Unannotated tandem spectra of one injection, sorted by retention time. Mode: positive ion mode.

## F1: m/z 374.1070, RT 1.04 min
strong (>30%): 124.0375
medium (5-30%): 198.0726 125.0422 107.0524 106.0340 201.1228 141.0168 193.9536 245.0093 126.9924 130.0494 175.1151 178.0439 113.0246 199.0724 159.0741 138.0669 157.0047 189.9581 91.0592 220.0177 114.0273 85.0304 148.1124 182.1132 84.0863 101.0190 213.0774

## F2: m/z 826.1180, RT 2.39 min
strong (>30%): 622.0295 188.0682
medium (5-30%): 138.0567 168.0651 623.0278 205.0997 189.0733 186.0756 621.9643 274.0952 528.1989 206.0975
weak (<5%): 204.0773 366.1358 635.3077 213.0891 621.9285 147.0422 618.7252 139.0624 248.0702 281.1124 133.0327 601.1971

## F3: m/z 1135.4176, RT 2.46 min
strong (>30%): 292.1041 657.2336 274.0908 366.1376 204.0841
medium (5-30%): 454.1499 293.1033 367.1437 658.2502 528.1888 1077.4180 182.0531 368.1375 274.0571 275.0978 529.1899 197.0415 1135.4019 205.0822 256.0869 657.1688 526.1999 1027.6752
weak (<5%): 163.0628 206.0922 621.1977 984.7227 285.0690

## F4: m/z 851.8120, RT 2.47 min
strong (>30%): 274.0898 366.1376 204.0858 292.1030
medium (5-30%): 229.1544 138.0542 293.1034 367.1412 168.0644 275.0942 528.1916 186.0743 167.0271 658.2182 232.0833 657.2285
weak (<5%): 197.0467 207.1037 756.2768 347.1213 173.0982 205.0813 276.0862 172.1102 731.2216 532.2433 256.0791 445.2379

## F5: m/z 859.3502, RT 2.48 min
strong (>30%): 204.0870 366.1395 704.3486 163.0623
medium (5-30%): 325.1135 274.0914 705.3536 292.1017 528.1912 173.0966 274.1450 186.0744 690.2419 852.3133 366.0698 532.2621 164.0629 168.0656 205.0892 138.0588 208.0622 326.1146 367.1445 454.7148
weak (<5%): 197.0498 535.7363 502.2893 691.2573

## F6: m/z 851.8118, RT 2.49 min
strong (>30%): 274.0919 292.1036 204.0855 366.1350
medium (5-30%): 229.1545 528.1931 168.0618 186.0778 231.1685 275.0944 167.0325 657.2409 138.0525 622.0347 367.1436 454.1595 704.3408 129.0574 281.1048 197.0452 155.0362 367.0998 604.1509 591.2549 733.2596 206.0842 232.0782 660.2859

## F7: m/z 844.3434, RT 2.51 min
strong (>30%): 204.0865 163.0607 704.3447
medium (5-30%): 366.1346 528.1932 145.0488 295.1012 705.3561 186.0769 454.2156 532.2665 173.0870 501.2620 274.1415 205.0890 403.1393 126.0552 431.2135 502.2671 533.2804 164.0659 616.7661 691.2511 225.1210 168.0585 241.0709
weak (<5%): 839.1321 174.0932

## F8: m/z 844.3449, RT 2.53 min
strong (>30%): 204.0861 366.1369 163.0606 704.3434
medium (5-30%): 325.1171 705.3475 145.0508 173.0906 532.2632 295.0995 205.0874 431.2117 168.0647 126.0527 274.1362 535.2543 706.3445 528.1890 455.2141
weak (<5%): 186.0763 256.0832 204.0511 367.1360 502.2661 106.0487 454.7113 704.2275 503.2662

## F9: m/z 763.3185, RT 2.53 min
strong (>30%): 204.0853 173.0913 704.3463
medium (5-30%): 366.1379 163.0594 274.1402 168.0628 205.0902 501.2645 532.2574 186.0728 145.0495 705.3469 295.0971 329.1899 528.1927 431.2101 138.0555 126.0526 367.1424 704.2851
weak (<5%): 706.3430 115.0414 533.2626 259.0806 325.1117 437.1994 274.1076

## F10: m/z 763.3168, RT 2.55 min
strong (>30%): 204.0855 173.0911 704.3495 163.0594
medium (5-30%): 366.1415 168.0629 532.2595 705.3557 274.1417 501.2659 138.0557 186.0767 295.1029 205.0899
weak (<5%): 126.0544 431.2114 329.1816 241.0737 145.0497 127.0389 368.1342 528.1949 174.0916 707.3525 706.3738 324.1367 502.2712 437.1965

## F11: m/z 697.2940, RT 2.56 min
strong (>30%): 204.0853 324.1350 368.1251 173.0915
medium (5-30%): 325.1186 168.0579 191.0790 208.0572 270.0723 307.1094 163.0614 298.0704 164.0580 316.0819 431.2138 366.1372 190.0534 186.0718 209.0925 192.0458 278.1412 501.2540 145.0504 138.0543 369.1278 126.0544 274.0872 288.0999

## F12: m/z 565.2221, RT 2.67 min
strong (>30%): 134.0953 197.1265
medium (5-30%): 223.1068 135.1010 385.1603 349.1380 213.1230 198.1280 350.1432 367.1513 195.1124 305.1411 283.1274 241.1192 269.1304 151.1256 134.0685 331.1429
weak (<5%): 237.1272 224.1087 127.0361 136.0749 315.1046 241.0935 268.1054 475.1750 265.1199 386.1536

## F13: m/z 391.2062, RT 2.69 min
strong (>30%): 230.1373 164.1054
medium (5-30%): 212.1318 216.1202 307.1608 198.1100 150.0874 184.0471 170.0826 99.0462 231.1347 309.1780 213.1300 110.0738 248.1473 212.1058 199.1093 210.1137 174.0977 128.1051 111.0800 138.0533 179.0607 173.1269 299.0607 130.0638 197.1353 308.1662

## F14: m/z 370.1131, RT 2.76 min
strong (>30%): 162.0552
medium (5-30%): 106.0644 114.0367 160.0436 163.0577 144.0426 147.0912 134.0616 128.0515 189.0692
weak (<5%): 186.0563 174.0575 91.0550 148.0403 216.0849 196.0589 161.0458 132.0817 190.0532 204.0628 175.0856 100.0376 118.0652 208.0578

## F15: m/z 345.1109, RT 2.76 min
strong (>30%): 177.0544 145.0275 117.0318
medium (5-30%): 149.0623 248.1259 246.1080 146.0618 178.0585 187.1143 134.0579 146.0317 135.0402 136.0594 163.0326 112.0209 131.0700
weak (<5%): 93.0443 259.1417 215.1330 89.0375 162.0618 110.0657 151.0848 118.0349 136.1083 102.0907 184.0280 85.0832

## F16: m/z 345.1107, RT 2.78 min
strong (>30%): 177.0551 145.0282
medium (5-30%): 117.0322 149.0593 178.0620 162.0571 112.1097 120.0774 182.0777 103.0495 145.0581 110.0940 110.0730 308.1515 185.0841 244.0988 194.0699 109.0638 169.0926 175.0853 89.0419 162.0292 113.1105 153.1106 180.1110 191.0806 206.0326 182.0513

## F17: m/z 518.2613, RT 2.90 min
strong (>30%): 213.1230 209.0915 310.1791 181.0957
medium (5-30%): 146.0599 214.1280 182.0981 311.1667 195.1143 306.1501 184.0716 268.0759 106.0285 162.0509 231.0575 126.0517 217.0834 196.0611 329.1442 245.0927 211.0956 98.0598 117.0594 202.0524 211.1413 86.0948 247.0637 178.0537

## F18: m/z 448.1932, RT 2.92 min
strong (>30%): 259.1178 302.1220
medium (5-30%): 301.1408 406.1757 132.0435 175.0886 132.1013 162.0624 197.1303 132.0789 147.1174 230.0931 407.1782 116.0723 254.0749 251.1395 130.1032 170.0611 147.0458 190.0505 203.0760 216.1118 164.0292 284.1177 161.1014 324.1852 159.0857 173.1289

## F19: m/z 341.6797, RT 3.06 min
strong (>30%): 110.0706
medium (5-30%): 86.0947 306.1161 252.1054 108.0413 111.0709 166.0471 181.0462 324.1319 278.1242 288.1131 194.0933 156.0759 207.0886 126.0582 181.1060 297.1376 129.0630 253.1000 280.0948 197.1288 221.1040 136.0769 325.1359 145.0288 195.1174 122.0652 226.0858

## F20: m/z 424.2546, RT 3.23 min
strong (>30%): 123.0551
medium (5-30%): 124.0573 86.0951 116.0717 110.0721 192.0603 184.0755 328.1802 120.0815 195.1221 236.1414 216.0907 156.0813 95.0533 214.0791 163.0568 146.0547 154.0798 175.0892 177.0576 173.0998 208.1464 233.1195 325.1512 141.1013 180.0816 135.1218 131.0657

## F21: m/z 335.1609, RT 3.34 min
strong (>30%): 207.0633 175.0393
medium (5-30%): 177.0522 224.0879 136.0750 84.0821 178.0884 197.1035 186.0545 134.0940 187.1037 120.0821 110.0716 188.0435 162.0531 175.1198 147.1076 85.0889 198.0884 154.0658 247.1866 204.0752 167.0813 153.0685 170.0616
weak (<5%): 112.0347 124.0767 147.0404

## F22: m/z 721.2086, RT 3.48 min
strong (>30%): 190.0488 208.0601 162.0528
medium (5-30%): 352.1042 334.0939 316.0779 280.0789 493.2837 298.0698 191.0505 151.0399 229.1520 478.1369 160.0329 335.0887 207.0683 386.2299 310.1800 192.0530 163.0529 317.0859 268.0752 271.0794 262.0522 209.0607 278.0591 202.1013 207.1131

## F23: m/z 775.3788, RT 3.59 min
strong (>30%): 214.1169 186.1247 327.1997
medium (5-30%): 350.1103 456.2506 243.1338 213.1205 160.0426 328.2086 339.0985 457.2343 420.2105 775.3704 556.2778 753.3556 208.0562 306.1924 435.2507 305.1842 454.2365 318.0987 249.0771 426.2208 181.0501 244.1132 773.3744 429.2474 299.2107

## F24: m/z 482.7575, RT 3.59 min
strong (>30%): 187.1438 177.0539 215.1393 308.1979 209.0811 220.0980
medium (5-30%): 322.2126 237.1237 210.0827 425.2226 116.0709 213.1199 234.1138 181.0832 291.1683 187.1039 213.0867 309.2008 251.1365 175.1150 110.0710 240.1010 373.1842 257.1432 290.1866 375.2120 178.0596 163.0342

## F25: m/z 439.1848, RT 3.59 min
strong (>30%): 147.0430 206.1158 323.0921 184.0727 201.0563
medium (5-30%): 204.0975 136.0728 291.0675 294.2137 177.0534 265.0829 256.0593 202.0530 120.0779 187.1076 282.0874 149.0573 324.0883 277.1943 119.0489 218.1152 275.1697 292.0631 205.1269 219.0785 250.1384 125.0003 178.0568

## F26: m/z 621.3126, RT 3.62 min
strong (>30%): 540.0073 263.1374 477.9891 177.0539 558.0151
medium (5-30%): 295.1636 455.9889 475.9879 393.9723 265.1532 293.1477 415.9713 335.1771 313.1711 116.0712 413.9815 541.0101 279.1320 470.2344 331.1841 323.1577 251.1352 264.1393 395.9712 341.1738 289.9421 351.9642 331.9566

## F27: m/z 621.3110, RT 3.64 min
strong (>30%): 540.0061 177.0550 477.9873 263.1382
medium (5-30%): 393.9724 295.1614 558.0188 455.9861 415.9682 293.1470 475.9933 220.1198 323.1597 331.1866 541.0043 279.1288 116.0698 251.1385 265.1528 120.0816 413.9753 267.1687 313.1697 457.9825 341.1684 207.0635 331.9516 221.1245

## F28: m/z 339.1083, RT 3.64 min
strong (>30%): 145.0282 177.0514
medium (5-30%): 117.0345 149.0606 120.0807 208.0523 130.0685 145.0025 146.0319 162.0556 89.0397 187.0759 262.0993 178.1359 134.0372 164.9992 178.0576 147.0596 81.0733 254.0468 293.1320 77.0371
weak (<5%): 116.0697 160.0927 161.1038 102.0485 97.0299 164.0336

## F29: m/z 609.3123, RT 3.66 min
strong (>30%): 206.1013 263.1384 319.1805
medium (5-30%): 347.1756 116.0730 207.1046 120.0817 177.0568 188.0936 301.1737 213.1221 343.0788 265.1541 204.0842 311.1586 294.1614 367.0811 178.0578 293.1489 233.1126 271.1687 253.1561 283.1631 329.1697 348.1739 231.0939 211.1444 347.1194

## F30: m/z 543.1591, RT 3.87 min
strong (>30%): 146.0603
medium (5-30%): 192.0652 174.0538 162.0534 147.0627 148.0476 147.0455 191.0680 208.0631
weak (<5%): 541.3206 196.1370 190.0448 109.0276 246.0801 318.0919 267.1401 177.0562 175.0430 207.0740 300.0852 120.0815 200.1344 263.1342 85.0278 208.1044 158.0937 195.1532 261.1063

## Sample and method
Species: Mus musculus
Instrument: maXis
Preparation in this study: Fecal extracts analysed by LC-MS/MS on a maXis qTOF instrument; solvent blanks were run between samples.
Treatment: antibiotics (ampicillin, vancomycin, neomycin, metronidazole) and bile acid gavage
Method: maXis qTOF, LC-MS/MS
Time: 24 hours
Material: feces
Project: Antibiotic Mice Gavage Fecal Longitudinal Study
